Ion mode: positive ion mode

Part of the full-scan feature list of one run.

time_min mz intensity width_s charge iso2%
13.76 141.962 2.8e1 3 - -
13.77 917.529 4.8e1 4 - -
13.77 639.132 3.2e1 4 - -
13.77 512.433 2.1e1 4 - -
13.77 619.109 1.3e1 7 - -
13.78 536.193 5.0e1 11 - -
13.78 271.600 2.3e1 8 - -
13.78 140.999 3.0e1 20 - -
13.78 338.285 1.5e1 6 - -
13.78 289.617 1.2e1 2 - -
13.79 988.524 2.1e1 6 - -
13.79 713.215 1.7e1 4 - -
13.79 165.989 1.4e1 5 - -
13.80 337.276 5.6e1 3 - -
13.80 417.247 4.2e1 12 - -
13.80 468.398 2.4e1 6 - -
13.80 101.072 2.2e1 15 - -
13.80 987.526 2.0e1 6 - -
13.80 138.980 1.3e1 3 - -
13.81 1022.453 2.8e1 5 - -
13.81 110.021 2.6e1 12 - -
13.82 292.111 1.4e1 4 - -
13.83 313.263 3.5e1 4 - -
13.83 408.377 2.4e1 4 - -
13.83 241.889 2.3e1 6 - -
13.83 186.980 2.3e1 8 - -
13.83 467.263 2.0e1 5 - -
13.83 525.390 2.0e1 3 - -
13.84 506.256 4.0e1 2 - -
13.85 639.125 3.1e1 4 - -
13.85 582.212 1.5e1 3 - -
13.86 685.135 1.6e1 4 - -
13.86 144.981 1.5e1 4 - -
13.86 271.599 1.3e1 4 - -
13.87 448.267 5.0e1 4 - -
13.87 182.968 3.9e1 14 - -
13.87 245.879 1.7e1 6 - -
13.88 408.370 2.2e1 4 - -
13.89 512.245 1.5e1 3 - -
13.89 540.198 3.4e1 7 - -
13.89 506.265 2.5e1 6 - -
13.90 140.997 3.9e1 12 - -
13.91 165.993 1.7e1 4 - -
13.91 429.319 1.3e1 5 - -
13.92 417.246 3.8e1 8 - -
13.92 158.964 2.1e1 13 - -
13.93 184.989 5.9e1 27 - -
13.93 271.097 1.9e1 3 - -
13.94 145.958 2.7e1 10 - -
13.96 112.518 3.4e1 16 - -
13.96 115.968 3.1e1 16 - -
13.96 141.988 2.9e1 7 - -
13.96 110.020 2.4e1 21 - -
13.96 100.013 2.3e1 22 - -
13.96 101.509 1.5e1 10 - -
13.96 570.473 1.3e1 3 - -
13.96 300.992 1.1e1 5 - -
13.97 243.893 3.6e1 4 - -
13.97 112.521 2.8e1 7 - -
13.98 113.966 2.0e1 8 - -
13.98 101.008 1.3e1 12 - -
13.99 113.018 3.0e1 14 - -
14.00 141.962 4.8e1 9 - -
14.01 186.980 2.7e1 4 - -
14.02 143.963 5.9e1 31 - -
14.02 658.541 1.5e1 3 - -
14.02 491.166 1.1e1 10 - -
14.03 101.510 1.3e1 9 - -
14.05 337.283 4.8e1 9 - -
14.07 186.985 2.8e1 4 - -
14.07 101.966 1.3e1 5 - -
14.08 466.434 1.2e1 7 - -
14.09 487.379 1.2e1 6 - -
14.10 241.892 1.8e1 5 - -
14.10 113.018 2.8e1 11 - -
14.11 140.994 3.1e1 6 - -
14.12 339.157 2.9e1 3 - -
14.12 465.261 2.1e1 4 - -
14.12 746.571 2.1e1 7 - -
14.12 113.969 1.8e1 3 - -
14.13 352.327 5.9e1 7 - -
14.13 333.155 5.6e1 3 - -
14.13 195.144 1.7e1 3 - -
14.13 123.119 1.3e1 7 - -
14.14 182.964 4.3e1 5 - -
14.14 245.881 2.4e1 7 - -
14.14 243.216 1.7e1 4 - -
14.14 505.250 1.3e1 5 - -
14.15 115.968 2.4e1 4 - -
14.16 417.246 2.1e1 7 - -
14.16 235.171 2.0e1 3 - -
14.17 142.990 1.8e1 4 - -
14.17 614.480 1.5e1 6 - -
14.17 658.524 1.5e1 4 - -
14.17 109.105 1.1e1 3 - -
14.19 111.522 5.0e1 45 - -
14.19 337.274 3.0e1 7 - -
14.19 284.917 2.7e1 7 - -
14.20 694.461 1.3e1 3 - -
14.20 101.008 1.3e1 3 - -
14.21 735.464 2.5e1 4 - -
14.21 385.696 2.4e1 6 - -
14.21 742.506 1.4e1 5 - -
14.22 182.972 4.4e1 4 - -
14.23 498.323 2.4e1 9 - -
14.23 186.982 2.4e1 7 - -
14.23 570.458 1.7e1 5 - -
14.23 552.558 1.2e1 8 - -
14.24 115.967 2.5e1 4 - -
14.25 729.497 4.2e1 5 - -
14.25 337.280 3.2e1 6 - -
14.25 693.463 3.1e1 6 - -
14.25 739.445 2.1e1 4 - -
14.25 263.244 1.7e1 7 - -
14.26 335.262 4.4e1 7 - -
14.26 182.964 4.4e1 5 - -
14.26 353.273 1.8e1 3 - -
14.26 756.527 1.6e1 3 - -
14.27 385.198 5.2e1 7 2 -
14.27 869.313 1.2e1 3 - -
14.27 813.399 3.0e1 7 - -
14.27 101.073 2.4e1 35 - -
14.27 765.399 1.6e1 4 - -
14.28 615.405 5.3e1 4 - -
14.28 243.888 4.7e1 9 - -
14.28 672.428 4.4e1 4 1 -
14.28 573.400 3.3e1 6 - -
14.28 582.406 1.5e1 4 - -
14.28 158.975 1.2e1 4 - -
14.29 598.404 2.5e1 3 - -
14.29 767.388 2.0e1 7 - -
14.30 383.270 2.6e1 4 - -
14.30 673.422 2.5e1 4 - -
14.30 284.911 2.2e1 5 - -
14.31 487.363 1.7e1 9 - -
14.31 167.110 1.4e1 5 - -
14.32 140.998 4.3e1 6 - -
14.32 570.471 1.5e1 4 - -
14.34 186.980 3.3e1 4 - -
14.34 443.347 1.7e1 4 - -
14.35 111.520 5.2e1 7 - -
14.35 101.011 1.2e1 5 - -
14.36 112.522 2.6e1 5 - -
14.37 182.970 4.3e1 5 - -
14.37 422.393 2.3e1 5 - -
14.37 165.995 2.2e1 3 - -
14.37 552.545 1.2e1 4 - -
14.38 245.888 2.6e1 4 - -
14.38 466.433 1.8e1 5 - -
14.39 142.995 1.8e1 8 - -
14.39 144.982 1.7e1 7 - -
14.41 613.219 1.7e1 5 - -
14.41 408.382 1.3e1 5 - -
14.42 145.956 2.6e1 2 - -
14.42 284.918 2.1e1 12 - -
14.43 142.984 1.4e1 5 - -
14.43 185.990 1.2e1 3 - -
14.45 186.983 2.7e1 3 - -
14.45 117.963 1.1e1 17 - -
14.47 352.322 1.5e1 2 - -
14.48 115.966 2.3e1 6 - -
14.48 492.448 1.4e1 4 - -
14.49 245.885 2.3e1 5 - -
14.49 101.509 1.7e1 10 - -
14.49 244.889 1.4e1 5 - -
14.49 313.902 1.2e1 4 - -
14.49 138.979 1.7e1 3 - -
14.50 537.197 1.8e1 4 - -
14.50 622.641 1.2e1 5 - -
14.51 140.998 3.8e1 16 - -
14.51 524.514 1.5e1 3 - -
14.51 302.988 1.1e1 3 - -
14.52 182.969 4.3e1 10 - -
14.52 542.204 1.6e1 4 - -
14.52 494.458 1.1e1 5 - -
14.53 550.535 1.4e1 6 - -
14.54 154.967 1.3e1 6 - -
14.54 115.969 2.6e1 3 - -
14.54 337.269 1.7e1 4 - -
14.55 270.599 2.6e1 3 - -
14.55 271.604 1.9e1 5 - -
14.55 506.478 1.4e1 2 - -
14.56 245.888 2.9e1 5 - -
14.57 100.013 2.1e1 8 - -
14.57 511.225 1.6e1 6 - -
14.58 966.536 2.0e1 6 - -
14.59 541.191 5.9e1 6 - -
14.59 312.269 2.9e1 8 - -
14.59 467.274 2.8e1 6 - -
14.59 639.137 2.4e1 5 - -
14.59 537.194 2.2e1 3 - -
14.60 578.197 2.5e1 6 - -
14.60 449.259 2.2e1 5 - -
14.60 313.279 1.9e1 3 - -
14.60 685.137 1.6e1 4 - -
14.61 142.988 1.9e1 7 - -
14.61 466.416 1.5e1 5 - -
14.62 110.019 1.5e1 4 - -
14.62 528.334 1.4e1 5 - -
14.62 592.583 1.3e1 9 - -
14.63 145.962 2.4e1 5 - -
14.63 522.505 1.6e1 3 - -
14.64 536.527 1.9e1 7 - -
14.64 590.559 1.1e1 4 - -
14.64 113.968 1.1e1 4 - -
14.65 483.275 5.2e1 9 - -
14.65 668.360 2.1e1 4 - -
14.65 302.983 2.0e1 5 - -
14.65 566.576 1.3e1 4 - -
14.65 576.551 1.2e1 14 - -
14.65 780.283 2.6e1 3 - -
14.65 245.882 2.2e1 7 - -
14.65 433.235 1.5e1 7 - -
14.65 620.623 1.3e1 5 - -
14.66 659.295 5.8e1 3 - -
14.66 682.364 4.9e1 4 - -
14.66 271.098 4.7e1 14 2 -
14.66 639.328 3.6e1 4 - -
14.66 578.192 3.1e1 10 - -
14.66 367.633 3.1e1 3 - -
14.66 368.625 1.2e1 4 - -
14.66 588.755 1.1e1 4 - -
14.67 141.984 4.0e1 6 - -
14.67 367.623 2.8e1 3 - -
14.68 731.450 2.2e1 10 - -
14.68 1021.466 1.6e1 9 - -
14.68 562.522 1.2e1 4 - -
14.68 739.415 1.2e1 5 - -
14.68 530.393 1.1e1 5 - -
14.69 270.600 2.8e1 11 - -
14.69 290.610 2.4e1 8 - -
14.69 100.012 1.9e1 4 - -
14.69 482.466 1.8e1 4 - -
14.69 510.513 1.5e1 5 - -
14.69 602.572 1.1e1 6 - -
14.70 726.496 2.3e1 5 - -
14.70 514.323 1.4e1 8 - -
14.70 272.094 1.4e1 6 - -
14.71 290.613 3.1e1 12 - -
14.71 138.980 1.3e1 3 - -
14.71 140.996 3.1e1 3 - -
14.71 552.559 1.8e1 6 - -
14.71 1023.450 1.3e1 8 - -
14.72 270.605 2.7e1 11 - -
14.72 685.119 2.5e1 4 - -
14.72 536.518 1.5e1 6 - -
14.72 110.022 1.5e1 11 - -
14.73 639.129 3.7e1 3 - -
14.73 115.966 2.6e1 10 - -
14.73 687.136 1.5e1 3 - -
14.73 337.278 1.3e1 4 - -
14.73 512.239 1.2e1 4 - -
14.73 650.662 1.1e1 7 - -
14.74 483.279 4.4e1 14 - -
14.74 113.964 1.5e1 4 - -
14.74 646.635 1.2e1 8 - -
14.75 145.957 2.2e1 6 - -
14.75 433.234 1.8e1 3 - -
14.75 313.909 1.6e1 5 - -
14.77 685.132 2.3e1 13 - -
14.77 527.428 1.8e1 4 - -
14.77 1023.483 1.7e1 4 - -
14.77 689.131 1.5e1 8 - -
14.78 223.991 3.5e1 10 - -
14.78 520.488 1.7e1 3 - -
14.78 564.547 1.7e1 3 - -
14.79 538.521 1.8e1 5 - -
14.79 576.558 1.8e1 4 - -
14.79 580.199 1.7e1 5 - -
14.79 269.102 1.3e1 5 - -
14.80 467.276 5.4e1 10 - -
14.80 873.520 2.3e1 4 - -
14.80 731.435 2.1e1 7 - -
14.80 543.197 2.1e1 5 - -
14.81 449.264 4.4e1 6 - -
14.82 638.672 1.2e1 7 - -
14.82 578.203 3.3e1 13 - -
14.82 537.194 2.4e1 14 - -
14.82 622.652 1.6e1 6 - -
14.82 492.461 1.4e1 10 - -
14.82 636.646 1.4e1 6 - -
14.82 502.226 1.2e1 3 - -
14.83 182.964 4.9e1 6 - -
14.83 271.099 3.9e1 9 - -
14.83 965.557 2.4e1 5 - -
14.83 454.242 1.9e1 2 - -
14.84 245.885 3.3e1 13 - -
14.84 687.136 2.7e1 5 - -
14.85 536.508 1.8e1 4 - -
14.85 562.544 1.7e1 4 - -
14.86 291.614 2.7e1 6 - -
14.86 144.987 2.2e1 13 - -
14.86 566.573 1.9e1 6 - -
14.86 604.578 1.6e1 5 - -
14.86 468.457 1.5e1 8 - -
14.86 512.521 1.5e1 4 - -
14.86 102.128 1.3e1 6 - -
14.87 142.991 2.5e1 3 - -
14.87 634.633 1.8e1 7 - -
14.87 286.909 1.7e1 5 - -
14.87 540.453 1.4e1 3 - -
14.88 145.955 3.7e1 3 - -
14.88 312.269 2.1e1 6 - -
14.88 578.570 1.9e1 4 - -
14.88 142.996 1.7e1 4 - -
14.89 578.191 2.8e1 4 - -
14.89 304.982 2.3e1 3 - -
14.90 245.880 4.4e1 5 - -
14.90 594.586 1.9e1 4 - -
14.91 314.286 5.3e1 4 - -
14.91 115.969 3.7e1 7 - -
14.91 525.523 1.4e1 5 - -
14.92 486.299 2.3e1 4 - -
14.92 636.634 1.7e1 4 - -
14.93 552.544 2.5e1 4 - -
14.93 165.994 2.5e1 6 - -
14.93 576.556 2.2e1 4 - -
14.93 142.991 2.8e1 4 - -
14.94 508.281 3.3e1 5 - -
14.94 154.971 1.3e1 11 - -
14.95 449.268 6.0e1 29 - -
14.95 101.012 2.6e1 10 - -
14.95 990.537 1.8e1 3 - -
14.95 520.494 1.8e1 2 - -
14.95 630.600 1.7e1 4 - -
14.95 146.981 1.4e1 7 - -
14.96 284.913 3.7e1 9 - -
14.96 510.484 1.6e1 5 - -
14.97 608.618 2.5e1 3 - -
14.97 165.991 2.4e1 3 - -
14.97 715.205 2.0e1 4 - -
14.97 101.967 1.8e1 9 - -
14.97 987.541 1.7e1 10 - -
14.97 281.256 1.3e1 5 - -
14.97 530.346 1.3e1 7 - -
14.97 1025.450 1.2e1 4 - -
14.98 1023.465 2.4e1 7 - -
14.98 494.477 2.0e1 4 - -
14.98 482.477 1.9e1 6 - -
14.98 245.219 1.2e1 4 - -
14.98 271.098 4.5e1 9 - -
14.98 1023.479 2.3e1 4 - -
14.98 138.970 2.2e1 3 - -
14.98 513.237 1.3e1 7 - -
14.98 621.605 1.2e1 4 - -
14.99 354.341 4.9e1 4 - -
14.99 263.240 4.6e1 4 - -
14.99 145.958 4.0e1 6 - -
14.99 483.279 3.7e1 7 - -
14.99 578.555 3.5e1 6 - -
14.99 313.911 2.0e1 7 - -
14.99 100.955 1.8e1 3 - -
14.99 518.474 1.6e1 16 - -
14.99 572.527 1.5e1 4 - -
14.99 244.885 1.4e1 4 - -
15.00 552.552 2.6e1 3 - -
15.00 335.173 2.6e1 5 - -
15.00 524.520 2.5e1 8 - -
15.00 376.312 1.7e1 3 - -
15.00 399.398 1.7e1 3 - -
15.00 355.339 1.6e1 3 - -
15.01 634.618 2.8e1 5 - -
15.01 114.016 2.5e1 9 - -
15.01 537.187 2.3e1 2 - -
15.01 239.238 1.4e1 6 - -
15.01 1022.470 1.2e1 5 - -
15.01 633.622 1.2e1 5 - -
15.02 542.204 4.7e1 19 - -
15.02 282.285 4.7e1 5 - -
15.02 618.599 2.7e1 2 - -
15.02 582.233 2.5e1 16 - -
15.02 286.908 1.7e1 6 - -
15.02 568.602 1.5e1 5 - -
15.02 644.600 1.5e1 4 - -
15.02 102.507 1.3e1 6 - -
15.02 292.618 1.1e1 3 - -
15.03 540.197 4.7e1 19 - -
15.03 554.567 3.0e1 5 - -
15.03 538.540 2.6e1 8 - -
15.03 685.126 2.5e1 12 - -
15.03 510.510 2.5e1 4 - -
15.03 544.201 2.2e1 6 - -
15.03 484.294 1.4e1 3 - -
15.04 609.274 3.0e1 5 - -
15.04 590.574 2.4e1 6 - -
15.04 433.239 2.2e1 6 - -
15.04 554.559 2.2e1 5 - -
15.04 140.999 6.1e1 4 - -
15.04 138.980 3.3e1 5 - -
15.04 576.550 2.7e1 6 - -
15.04 506.473 2.0e1 4 - -
15.04 990.535 1.7e1 7 - -
15.04 270.606 1.5e1 4 - -
15.04 512.237 1.4e1 7 - -
15.04 611.623 1.1e1 4 - -
15.05 110.020 2.8e1 13 - -
15.05 578.194 2.8e1 5 - -
15.05 580.585 2.3e1 19 - -
15.05 290.618 1.6e1 9 - -
15.05 484.488 1.6e1 7 - -
